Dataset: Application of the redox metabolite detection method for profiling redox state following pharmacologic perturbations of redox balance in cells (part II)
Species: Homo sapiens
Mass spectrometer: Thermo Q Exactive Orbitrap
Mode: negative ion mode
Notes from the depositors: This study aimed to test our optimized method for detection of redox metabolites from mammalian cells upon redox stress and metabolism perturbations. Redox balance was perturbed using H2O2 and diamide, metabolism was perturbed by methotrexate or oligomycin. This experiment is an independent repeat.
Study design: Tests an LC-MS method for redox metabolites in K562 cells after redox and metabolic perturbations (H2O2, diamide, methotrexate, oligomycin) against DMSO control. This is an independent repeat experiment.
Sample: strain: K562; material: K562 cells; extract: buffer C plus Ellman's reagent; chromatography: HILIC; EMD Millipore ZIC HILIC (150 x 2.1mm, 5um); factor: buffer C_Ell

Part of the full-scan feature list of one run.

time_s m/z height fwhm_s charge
172 423.124 1.0e5 19 -
172 220.019 9.7e4 15 -
172 348.978 7.5e4 9 -
172 758.577 7.4e4 13 -
172 159.103 6.9e4 11 -
172 134.895 6.0e4 13 -
172 130.017 5.6e4 13 -
174 407.002 1.9e5 18 -
175 188.986 3.0e5 11 -
175 188.093 2.3e5 17 -
175 310.003 1.4e5 10 -
175 306.965 1.2e5 38 -
175 130.051 8.5e4 13 -
175 207.139 7.3e4 26 -
175 192.013 7.2e4 13 -
175 110.025 6.6e4 24 -
175 982.566 5.8e4 9 -
177 161.990 8.2e5 88 -
177 468.954 6.8e5 43 1
177 224.978 3.9e5 59 1
177 134.061 2.9e5 17 -
177 200.033 1.1e5 13 -
177 449.970 1.1e5 40 -
177 424.023 9.8e4 10 1
177 399.943 8.6e4 10 -
177 121.998 7.9e4 19 -
177 398.951 7.9e4 10 -
177 196.025 7.5e4 19 -
177 434.071 7.4e4 24 -
177 204.913 7.0e4 13 -
177 88.004 6.2e4 13 -
177 430.925 5.8e4 9 -
179 195.004 3.1e5 86 -
179 442.933 2.3e5 17 -
179 122.968 1.5e5 67 -
179 284.957 1.5e5 46 1
179 121.983 1.2e5 60 -
179 133.087 1.0e5 13 -
179 144.046 9.1e4 11 -
179 244.946 9.1e4 10 -
179 273.092 8.9e4 18 -
179 315.079 8.0e4 15 -
179 255.051 8.0e4 10 -
179 172.041 7.3e4 11 -
179 139.023 7.3e4 17 -
179 125.036 6.8e4 11 -
179 114.934 6.7e4 13 -
179 213.186 6.7e4 43 -
181 179.000 2.7e5 30 -
181 328.152 2.2e5 16 1
181 188.035 2.0e5 13 -
181 149.000 1.5e5 13 -
181 97.983 1.0e5 39 -
181 206.047 9.3e4 26 -
181 151.001 6.8e4 9 -
181 96.977 6.7e4 28 -
181 517.980 6.2e4 11 -
181 94.006 5.8e4 17 -
181 717.531 5.7e4 13 -
181 163.113 5.7e4 13 -
183 366.970 7.9e5 13 -
183 223.986 7.9e5 67 -
183 179.992 2.4e5 69 -
183 415.009 1.6e5 24 -
183 275.980 1.5e5 11 -
183 459.328 1.3e5 70 -
183 137.036 8.4e4 76 -
183 150.998 7.6e4 9 -
183 470.949 7.0e4 26 -
183 122.025 6.1e4 17 -
183 116.072 5.7e4 15 -
185 342.097 5.2e5 32 -
185 130.931 1.8e5 17 -
185 189.068 1.4e5 26 -
185 96.970 1.3e5 71 -
185 165.078 1.1e5 9 -
185 132.930 1.1e5 15 -
185 123.902 9.8e4 13 -
185 368.966 9.5e4 6 -
185 111.020 8.4e4 9 -
185 144.976 8.4e4 11 -
185 200.166 8.2e4 15 -
185 322.981 7.4e4 15 -
185 127.077 6.5e4 28 -
185 390.139 6.3e4 6 -
185 371.017 6.0e4 9 -
185 262.166 5.6e4 6 -
188 111.009 2.3e5 28 -
188 105.936 1.8e5 17 -
188 148.988 1.4e5 11 -
188 244.155 1.1e5 14 -
188 161.046 8.7e4 26 -
188 254.698 8.6e4 5 -
188 167.058 8.5e4 52 -
188 102.056 8.3e4 26 -
188 114.936 8.0e4 15 -
188 112.986 7.6e4 56 -
188 245.093 6.3e4 11 -
188 228.932 6.2e4 11 -
188 249.150 6.0e4 13 -
